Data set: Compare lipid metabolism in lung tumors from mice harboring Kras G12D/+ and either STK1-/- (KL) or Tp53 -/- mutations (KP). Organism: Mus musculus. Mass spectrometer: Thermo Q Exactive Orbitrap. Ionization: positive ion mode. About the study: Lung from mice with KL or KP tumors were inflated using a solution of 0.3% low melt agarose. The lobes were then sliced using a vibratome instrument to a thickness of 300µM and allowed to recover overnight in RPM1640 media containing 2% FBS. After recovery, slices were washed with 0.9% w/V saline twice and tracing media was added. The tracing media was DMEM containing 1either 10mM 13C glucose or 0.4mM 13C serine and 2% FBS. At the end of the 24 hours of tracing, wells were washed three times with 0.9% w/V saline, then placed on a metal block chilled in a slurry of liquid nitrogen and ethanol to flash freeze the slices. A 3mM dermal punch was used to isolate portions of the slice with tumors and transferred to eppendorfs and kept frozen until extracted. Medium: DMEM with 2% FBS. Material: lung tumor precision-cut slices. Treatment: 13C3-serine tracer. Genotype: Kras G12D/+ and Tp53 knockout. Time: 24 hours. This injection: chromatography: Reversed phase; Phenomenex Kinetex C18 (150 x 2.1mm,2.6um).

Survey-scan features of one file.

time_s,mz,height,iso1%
985,952.833,2.3e7,68
985,942.755,2.0e7,-
985,858.791,2.5e7,61
985,955.843,1.4e7,-
985,950.808,1.1e7,-
986,943.758,1.4e7,-
987,845.743,5.7e7,30
987,584.562,2.3e7,35
987,910.813,8.5e6,-
988,949.805,3.2e7,-
988,901.796,9.9e6,-
989,844.740,9.6e7,-
991,948.802,4.5e7,-
991,898.787,2.1e8,64
992,902.818,1.6e8,64
992,905.827,1.2e8,-
993,903.743,1.3e7,-
995,768.708,3.6e7,52
995,972.802,3.0e7,65
995,867.812,9.8e6,-
997,746.681,2.1e7,59
1001,968.771,9.4e7,-
1001,970.777,2.3e7,24
1003,969.774,6.6e7,-
1006,880.718,1.0e7,62
1006,680.692,8.2e6,-
1013,896.762,2.1e7,-
1016,894.755,1.0e8,64
1016,834.792,1.2e7,57
1016,874.786,2.9e8,60
1016,879.741,1.6e7,57
1026,904.776,8.8e6,-
1028,795.727,4.2e7,-
1032,868.740,1.4e8,61
1032,794.724,7.6e7,-
1032,974.817,1.4e7,71
1032,796.730,1.2e7,-
1032,873.695,9.0e6,59
1034,870.754,1.2e8,50
1035,944.771,2.0e8,67
1035,949.725,1.6e7,67
1040,924.802,5.6e7,-
1040,926.809,1.3e7,-
1042,925.805,3.7e7,-
1045,994.786,1.1e7,68
1049,948.802,4.1e7,66
1049,928.833,4.0e7,63
1049,884.807,2.3e7,64
1049,932.846,1.0e7,53
1051,931.843,1.8e7,-
1056,920.771,1.5e8,66
1056,930.791,1.2e7,-
1058,926.729,8.6e6,36
1060,900.802,3.0e7,65
1060,925.726,1.3e7,-
1060,968.770,2.9e7,73
1060,845.743,1.8e7,29
1060,820.739,1.7e7,56
1062,844.739,3.0e7,-
1080,790.561,8.2e6,58
